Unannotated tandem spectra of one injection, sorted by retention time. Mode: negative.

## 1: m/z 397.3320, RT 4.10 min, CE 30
59.014|100;198.728|65;87.009|61;101.748|54;327.431|49

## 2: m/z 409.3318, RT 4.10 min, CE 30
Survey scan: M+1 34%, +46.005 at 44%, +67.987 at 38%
63.607|100

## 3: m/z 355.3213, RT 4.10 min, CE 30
355.326|100;59.014|92;57.547|40;60.110|38;83.168|37;88.234|35

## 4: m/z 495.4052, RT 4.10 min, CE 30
435.152|100;495.406|65;59.014|34;436.153|21;61.988|21;167.942|14

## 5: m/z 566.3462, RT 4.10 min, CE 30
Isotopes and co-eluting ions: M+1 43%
103.040|100;61.988|60;276.311|35;467.378|33;415.134|28;284.083|25

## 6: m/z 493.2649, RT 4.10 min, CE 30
61.988|100;59.014|72;97.066|35;64.999|27;82.872|26

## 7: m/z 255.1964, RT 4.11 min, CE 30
255.233|100;255.201|4;255.304|1;255.163|1

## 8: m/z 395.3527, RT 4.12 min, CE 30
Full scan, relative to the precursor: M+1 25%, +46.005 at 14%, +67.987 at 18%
395.358|100;232.919|10;121.836|10;107.101|10

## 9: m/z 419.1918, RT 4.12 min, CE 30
59.014|100;97.067|54;171.024|37;113.061|34;255.232|32;168.021|31;97.959|30;58.038|27

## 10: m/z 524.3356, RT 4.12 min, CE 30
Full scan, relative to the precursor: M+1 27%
524.337|100;492.308|35;61.988|18;75.011|16;146.059|15;302.341|14

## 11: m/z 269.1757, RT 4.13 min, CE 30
269.176|100;72.993|45

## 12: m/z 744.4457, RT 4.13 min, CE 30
252.905|100;694.703|93;123.926|90;91.224|89;88.789|87;126.459|83

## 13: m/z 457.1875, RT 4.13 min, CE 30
221.155|100;59.014|46;359.154|25;291.092|23;397.171|22;141.831|11;216.942|9

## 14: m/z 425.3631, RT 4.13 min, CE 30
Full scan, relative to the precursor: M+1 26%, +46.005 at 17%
425.369|100;407.355|18;65.402|12

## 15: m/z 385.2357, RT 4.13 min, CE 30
59.014|100;77.893|39;71.742|37;141.017|36;79.461|35;59.380|33;52.817|32

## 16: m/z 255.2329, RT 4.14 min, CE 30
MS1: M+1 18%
255.233|100;255.201|4;255.162|1;255.303|1;255.287|1

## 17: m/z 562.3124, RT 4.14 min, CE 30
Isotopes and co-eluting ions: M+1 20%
283.264|100;480.309|48;196.039|12;283.301|7;284.268|6

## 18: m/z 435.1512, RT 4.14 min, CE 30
435.151|100;255.233|23;59.014|16;279.254|10;291.092|10;407.054|9;342.837|9;177.161|8

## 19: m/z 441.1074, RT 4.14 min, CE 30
425.075|100;59.014|28;357.014|23;373.150|14;427.367|12;438.407|12;59.010|11

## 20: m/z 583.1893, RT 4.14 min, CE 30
293.070|100;361.135|24;225.009|24;392.283|14;200.897|13;388.806|13

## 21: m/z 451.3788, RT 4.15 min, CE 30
451.384|100;61.988|22;59.014|16;100.058|12

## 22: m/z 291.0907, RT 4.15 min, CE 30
59.014|100;291.094|82;61.988|76;65.019|50;122.911|50;276.345|50

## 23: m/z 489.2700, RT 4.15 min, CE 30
59.014|100;281.249|26;489.273|4;100.934|4;173.185|3;386.817|3;76.906|3;240.050|3;172.129|3;54.022|3;109.905|3;256.964|3

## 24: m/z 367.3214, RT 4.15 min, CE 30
367.326|100;111.005|21;121.030|17

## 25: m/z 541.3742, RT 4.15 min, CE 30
199.172|100;59.014|84;61.989|76;82.082|66;80.991|66

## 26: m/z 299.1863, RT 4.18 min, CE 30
217.004|100;59.014|92;299.190|72;218.922|39;79.985|33;87.009|32;189.879|30

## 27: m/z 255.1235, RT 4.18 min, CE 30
255.233|100;255.201|4;255.162|1

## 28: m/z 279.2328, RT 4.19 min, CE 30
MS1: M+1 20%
279.233|100;279.314|1;279.152|1;279.169|1

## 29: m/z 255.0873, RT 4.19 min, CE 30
255.233|100;255.201|4;255.303|1;255.163|1;255.287|1

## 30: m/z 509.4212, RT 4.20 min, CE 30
509.421|100;493.138|50;425.077|18;59.014|15;494.141|14;165.902|8;257.740|8

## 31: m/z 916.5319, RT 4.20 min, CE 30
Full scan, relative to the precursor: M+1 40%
301.217|100;315.197|38;257.229|30;224.070|23;267.233|23;168.044|22;152.996|21;599.818|21;371.095|21;890.958|18

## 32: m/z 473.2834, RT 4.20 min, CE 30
473.282|100;59.014|36;87.009|14;349.905|9;61.989|8

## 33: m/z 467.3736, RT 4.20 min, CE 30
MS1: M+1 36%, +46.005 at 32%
467.374|100;59.014|35;295.069|27;61.988|24

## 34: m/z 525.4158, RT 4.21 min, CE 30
353.037|100;293.070|96;59.014|29;61.988|27;324.735|26;321.749|24;463.987|23

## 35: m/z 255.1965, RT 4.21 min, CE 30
255.233|100;255.201|4;255.161|1;255.304|1

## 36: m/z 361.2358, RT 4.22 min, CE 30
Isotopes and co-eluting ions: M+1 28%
279.233|100;59.014|24;361.236|7;57.034|4

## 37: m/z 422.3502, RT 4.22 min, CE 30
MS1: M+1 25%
59.014|100;61.988|6;77.982|6;190.927|6;288.950|5

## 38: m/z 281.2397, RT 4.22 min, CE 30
205.586|100;76.937|85;123.982|83

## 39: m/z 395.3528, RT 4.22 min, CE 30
395.357|100;111.359|14;54.858|14;135.802|13;66.060|12;181.027|12

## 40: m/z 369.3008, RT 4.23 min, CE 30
369.297|100;59.014|36;254.800|29;166.185|26

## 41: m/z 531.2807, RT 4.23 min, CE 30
358.996|100;299.027|64;59.014|62;142.022|36

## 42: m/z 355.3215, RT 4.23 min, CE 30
59.014|100;57.958|53;72.964|53;133.074|50;99.063|41

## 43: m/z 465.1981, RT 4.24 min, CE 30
293.070|100;59.014|25;293.108|8;405.286|6;353.079|6;426.253|5;61.988|5

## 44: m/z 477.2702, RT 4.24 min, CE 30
59.014|100;61.988|41;196.040|30;354.893|30;387.476|29;424.417|29

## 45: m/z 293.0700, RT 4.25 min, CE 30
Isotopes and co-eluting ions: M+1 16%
293.071|100;249.184|16;193.161|16;59.014|13;112.039|11;123.091|11;85.037|10

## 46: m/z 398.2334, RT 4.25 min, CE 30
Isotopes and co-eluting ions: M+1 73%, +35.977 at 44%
398.233|100;55.349|16;114.395|16;115.442|16;100.963|15;92.885|14

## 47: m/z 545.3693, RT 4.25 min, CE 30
59.014|100;207.047|53;77.032|42;226.148|42

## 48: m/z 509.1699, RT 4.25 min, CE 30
493.141|100;425.078|40;491.411|26;293.072|23;59.014|17;425.008|15;334.660|12;108.984|12

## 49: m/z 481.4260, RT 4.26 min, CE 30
481.431|100;61.988|31;423.383|31;59.014|31;284.271|29;54.892|17;406.166|16;179.110|15;241.238|14;121.874|14

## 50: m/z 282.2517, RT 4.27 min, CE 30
282.252|100;182.557|6;207.771|5;102.472|5;75.401|5;56.775|5;50.096|5

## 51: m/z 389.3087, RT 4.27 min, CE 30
59.014|100;87.009|3;90.514|1;90.507|1;274.640|1;57.467|1;92.577|1;61.582|1;153.589|1;65.228|1;60.702|1

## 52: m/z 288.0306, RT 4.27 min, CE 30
59.014|100;227.974|17;203.972|15;228.980|6;107.890|3;70.912|3

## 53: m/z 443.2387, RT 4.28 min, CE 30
59.014|100;279.233|42;110.019|35;443.233|33;123.980|32;330.902|28;278.294|27;233.135|26

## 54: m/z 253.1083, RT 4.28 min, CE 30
209.154|100;171.104|27;80.057|19

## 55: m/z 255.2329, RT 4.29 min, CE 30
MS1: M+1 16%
255.233|100;255.202|3;255.161|1;255.304|1

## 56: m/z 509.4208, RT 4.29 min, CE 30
509.423|100;493.138|34;61.988|15;491.414|14;425.076|13;366.933|8;294.118|8;281.820|7

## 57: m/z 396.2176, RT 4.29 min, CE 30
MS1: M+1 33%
396.218|100;61.988|4;156.833|3;72.947|2;97.032|2;95.000|2;52.038|2

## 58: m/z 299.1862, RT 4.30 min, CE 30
217.004|100;299.189|88;59.014|52;87.009|44

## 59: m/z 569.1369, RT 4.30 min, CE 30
569.136|100;353.036|46;284.975|19;117.900|19

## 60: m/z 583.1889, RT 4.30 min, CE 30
293.071|100;225.009|47;466.821|25;382.929|22;509.729|20;158.975|20

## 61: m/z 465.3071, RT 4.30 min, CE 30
293.070|100;59.014|18;294.072|11;405.286|7;61.988|7;122.952|5;235.966|4;70.015|4;159.169|4

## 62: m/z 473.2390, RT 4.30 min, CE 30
59.014|100;71.975|23;340.211|22

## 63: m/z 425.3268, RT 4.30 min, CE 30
61.988|100;59.014|59;310.380|49;150.974|49;97.976|47;227.053|47;210.921|41;56.038|41

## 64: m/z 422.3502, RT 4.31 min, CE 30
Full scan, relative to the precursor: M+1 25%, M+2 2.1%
59.014|100;61.988|2;78.081|1;98.094|1;108.025|1;81.896|1

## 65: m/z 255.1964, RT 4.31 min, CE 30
255.233|100;255.201|4;255.162|1;255.304|1

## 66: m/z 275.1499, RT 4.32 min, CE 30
275.152|100;59.014|72;61.835|33;52.884|29;93.856|28;72.521|27;67.203|27

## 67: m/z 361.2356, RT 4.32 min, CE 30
59.014|100;87.009|30;279.233|25;70.968|21

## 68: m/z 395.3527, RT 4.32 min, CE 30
395.356|100;61.988|18;59.014|13;128.954|10;361.029|9

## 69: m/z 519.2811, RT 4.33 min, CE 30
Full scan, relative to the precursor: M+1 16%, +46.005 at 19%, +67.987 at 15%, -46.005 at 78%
59.014|100;390.767|58;407.887|52;427.358|46;84.976|45;146.054|45;230.798|45;461.784|45;372.160|42

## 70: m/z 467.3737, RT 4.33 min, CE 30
467.370|100;59.014|70;61.988|43;53.077|38;58.063|34;157.081|33

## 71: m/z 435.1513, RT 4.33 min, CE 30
255.233|100;59.014|51;435.154|36;292.006|23

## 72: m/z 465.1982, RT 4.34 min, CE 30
59.014|100;405.286|49;293.071|40;61.988|30;98.092|23;259.117|22;230.979|21

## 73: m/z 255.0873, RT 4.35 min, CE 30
255.233|100;255.201|4;255.161|1;255.303|1;255.287|1

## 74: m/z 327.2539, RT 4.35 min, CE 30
327.256|100;59.014|53;309.243|35;61.001|27;56.913|25;231.183|24;252.885|22;139.883|21

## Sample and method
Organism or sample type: Caenorhabditis elegans
Acquired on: Thermo Orbitrap ID-X Tribrid
This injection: time: day 1 adult; medium: NGM plates with OP50, 51 mM NaCl; method: negative mode lipidomics, C18; material: whole worms (day 1 adults); genotype: osm-8(dr170) mutant; sample source: C.Elegans tissue
Data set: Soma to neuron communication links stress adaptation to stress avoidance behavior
